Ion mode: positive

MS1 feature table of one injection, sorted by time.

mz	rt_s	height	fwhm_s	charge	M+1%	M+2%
819.442	949	1.3e2	6	-	-	-
837.458	949	1.1e2	6	-	-	-
795.523	949	8.7e1	3	-	-	-
793.459	949	8.4e1	3	-	-	-
650.405	949	8.2e1	6	-	-	-
721.440	949	8.0e1	5	1	56	-
807.530	949	7.8e1	10	-	-	-
870.557	949	7.2e1	4	-	-	-
835.507	949	7.0e1	3	-	-	-
894.594	949	6.4e1	6	-	-	-
349.229	949	6.4e1	6	-	-	-
818.476	949	6.1e1	3	-	-	-
875.503	949	5.7e1	4	-	-	-
756.493	949	5.0e1	4	-	-	-
424.207	949	4.5e1	3	-	-	-
775.422	949	4.3e1	5	-	-	-
739.483	949	4.3e1	4	-	-	-
626.449	949	4.2e1	8	-	-	-
413.213	949	3.3e1	3	-	-	-
848.514	950	1.2e2	6	-	-	-
547.394	950	1.2e2	5	1	35	-
569.415	950	1.1e2	6	-	-	-
570.431	950	6.0e1	5	-	-	-
647.386	950	5.8e1	7	-	-	-
146.981	950	4.5e1	15	-	-	-
895.581	950	4.3e1	3	1	73	-
732.440	950	3.7e1	3	-	-	-
737.484	950	3.6e1	6	-	-	-
891.586	950	1.2e2	5	1	55	-
806.516	950	1.1e2	5	-	-	-
886.555	950	8.7e1	5	1	57	-
503.337	950	8.1e1	7	-	-	-
423.209	950	6.6e1	4	2	46	-
733.404	950	6.2e1	6	-	-	-
817.462	950	5.9e1	5	2	63	-
666.394	950	4.1e1	5	-	-	-
704.425	950	4.1e1	7	-	-	-
703.444	950	3.7e1	4	-	-	-
619.416	950	3.7e1	4	-	-	-
645.460	950	3.3e1	5	-	-	-
559.392	951	1.2e2	6	1	37	-
778.520	951	9.3e1	9	-	-	-
571.402	951	7.7e1	5	-	-	-
489.345	951	6.9e1	4	-	-	-
655.416	951	6.7e1	5	-	-	-
793.466	951	6.4e1	3	-	-	-
651.409	951	5.9e1	3	-	-	-
616.414	951	5.7e1	6	-	-	-
527.369	951	4.9e1	5	-	-	-
463.301	951	4.9e1	5	-	-	-
269.175	951	4.7e1	3	-	-	-
631.396	951	3.9e1	6	-	-	-
736.485	951	3.9e1	6	-	-	-
777.424	951	3.6e1	6	-	-	-
184.986	951	3.3e1	14	-	-	-
633.403	951	9.2e1	6	-	-	-
383.252	951	6.0e1	4	-	-	-
876.538	951	3.4e1	3	-	-	-
643.459	952	7.0e1	5	-	-	-
625.444	952	6.8e1	7	-	-	-
550.628	952	5.7e1	4	-	-	-
964.618	952	3.6e1	5	-	-	-
607.293	952	9.0e1	7	-	-	-
181.121	952	5.9e1	6	-	-	-
770.491	952	4.7e1	5	-	-	-
381.241	952	3.5e1	3	-	-	-
737.497	952	3.4e1	3	-	-	-
780.516	953	1.3e2	10	1	61	-
625.437	953	9.1e1	6	-	-	-
863.550	953	5.2e1	5	1	62	-
317.211	953	4.9e1	12	-	-	-
871.524	953	4.2e1	5	-	-	-
733.414	953	4.2e1	5	-	-	-
143.961	953	3.8e1	12	-	-	-
768.549	953	6.9e1	7	-	-	-
589.481	953	6.2e1	7	-	-	-
801.465	954	1.0e2	8	-	-	-
589.471	954	6.2e1	8	-	-	-
975.555	954	3.7e1	8	-	-	-
804.493	954	1.3e2	3	1	71	-
554.507	954	5.3e1	5	1	38	-
507.394	954	4.8e1	11	-	-	-
563.469	954	3.9e1	6	-	-	-
747.466	955	1.1e2	7	1	50	-
823.543	955	8.6e1	3	-	-	-
640.276	955	6.6e1	6	-	-	-
724.355	955	5.9e1	4	-	-	-
707.390	955	5.6e1	5	-	-	-
569.404	955	4.5e1	7	-	-	-
717.570	955	4.5e1	7	-	-	-
642.528	955	3.9e1	25	-	-	-
653.260	955	7.6e1	6	1	67	-
821.461	955	6.1e1	4	-	-	-
717.558	955	5.4e1	4	-	-	-
655.268	955	5.3e1	5	-	-	-
567.408	955	4.8e1	6	-	-	-
608.290	955	3.6e1	5	-	-	-
636.257	956	1.2e2	5	-	-	-
585.435	956	1.1e2	7	1	41	-
836.574	956	9.3e1	4	-	-	-
899.426	956	5.5e1	6	-	-	-
503.361	956	5.5e1	5	-	-	-
720.459	956	4.9e1	4	-	-	-
736.467	956	4.6e1	6	-	-	-
689.426	956	4.4e1	8	-	-	-
834.540	956	4.3e1	5	-	-	-
911.541	956	4.3e1	5	-	-	-
143.960	956	3.4e1	21	-	-	-
661.299	957	1.2e2	4	1	40	-
352.319	957	7.0e1	3	-	-	-
741.399	957	6.5e1	4	-	-	-
415.222	957	5.5e1	3	-	-	-
685.244	957	5.1e1	5	-	-	-
282.276	957	5.1e1	22	-	-	-
343.223	957	5.0e1	7	-	-	-
190.959	957	3.6e1	16	-	-	-
635.245	957	3.4e1	6	-	-	-
672.428	957	3.3e1	5	-	-	-
671.270	957	5.6e1	8	-	-	-
631.397	957	5.3e1	8	-	-	-
391.280	957	4.8e1	7	-	-	-
640.285	957	4.4e1	4	-	-	-
525.369	957	3.7e1	8	-	-	-
672.413	957	3.6e1	7	1	58	-
665.407	958	8.5e1	6	-	-	-
382.243	958	4.4e1	5	-	-	-
291.193	958	3.8e1	5	-	-	-
481.345	958	3.6e1	6	-	-	-
435.286	958	1.3e2	5	1	34	-
316.201	958	1.2e2	5	-	-	-
573.481	958	1.2e2	13	-	-	-
953.554	958	9.7e1	11	1	60	-
381.243	958	8.8e1	6	-	-	-
451.280	958	8.6e1	5	1	40	-
632.401	958	6.0e1	5	-	-	-
574.494	958	5.4e1	7	-	-	-
520.350	958	5.0e1	4	-	-	-
407.256	958	4.4e1	5	-	-	-
318.207	958	3.8e1	7	-	-	-
831.489	959	7.2e1	7	-	-	-
399.248	959	6.5e1	4	-	-	-
315.194	959	5.3e1	7	-	-	-
221.151	959	4.9e1	3	-	-	-
632.411	959	4.9e1	5	-	-	-
687.251	959	3.5e1	5	-	-	-
688.429	959	3.4e1	7	-	-	-
660.424	959	5.6e1	3	-	-	-
645.264	959	5.5e1	6	1	37	-
102.076	959	5.0e1	11	-	-	-
467.279	959	4.9e1	5	-	-	-
655.277	959	4.8e1	3	-	-	-
106.907	960	7.8e1	67	-	-	-
833.469	960	4.5e1	4	-	-	-
437.317	960	3.8e1	8	-	-	-
911.525	960	5.3e1	16	-	-	-
648.407	960	3.7e1	5	-	-	-
293.282	960	3.6e1	5	-	-	-
754.530	961	6.6e1	7	-	-	-
871.505	961	3.9e1	9	-	-	-
906.566	961	3.9e1	9	-	-	-
585.443	961	7.2e1	8	-	-	-
955.558	961	4.4e1	5	-	-	-
960.651	961	3.3e1	13	-	-	-
593.278	962	4.0e1	4	-	-	-
934.638	962	8.3e1	14	-	-	-
313.270	962	7.9e1	4	-	-	-
103.957	962	7.3e1	51	-	-	-
820.538	962	5.6e1	5	-	-	-
593.268	962	4.3e1	6	-	-	-
785.454	963	1.1e2	5	1	65	-
543.367	963	5.9e1	4	-	-	-
895.427	963	3.9e1	3	-	-	-
647.389	963	3.6e1	8	-	-	-
834.562	964	8.9e1	5	-	-	-
705.386	964	7.2e1	5	-	-	-
890.581	964	6.2e1	4	-	-	-
739.386	964	5.6e1	6	-	-	-
426.387	964	4.6e1	6	-	-	-
819.452	964	4.1e1	4	-	-	-
665.401	964	3.7e1	7	-	-	-
587.451	964	3.3e1	7	-	-	-
503.344	965	6.5e1	5	-	-	-
633.406	965	5.3e1	6	-	-	-
800.547	966	9.0e1	4	-	-	-
765.459	966	3.8e1	7	-	-	-
805.501	966	8.5e1	4	-	-	-
623.272	966	4.8e1	2	-	-	-
649.396	967	4.3e1	5	-	-	-
284.288	967	3.6e1	3	-	-	-
737.408	967	3.5e1	4	1	38	-
860.519	968	3.5e1	5	-	-	-
582.402	968	3.3e1	10	-	-	-
859.496	969	5.6e1	2	-	-	-
817.471	969	4.3e1	4	-	-	-
802.525	969	3.9e1	7	-	-	-
642.515	969	3.8e1	7	1	58	-
336.323	969	9.5e1	6	-	-	-
641.466	969	3.3e1	4	-	-	-
336.319	970	9.2e1	4	-	-	-
317.205	970	6.1e1	8	-	-	-
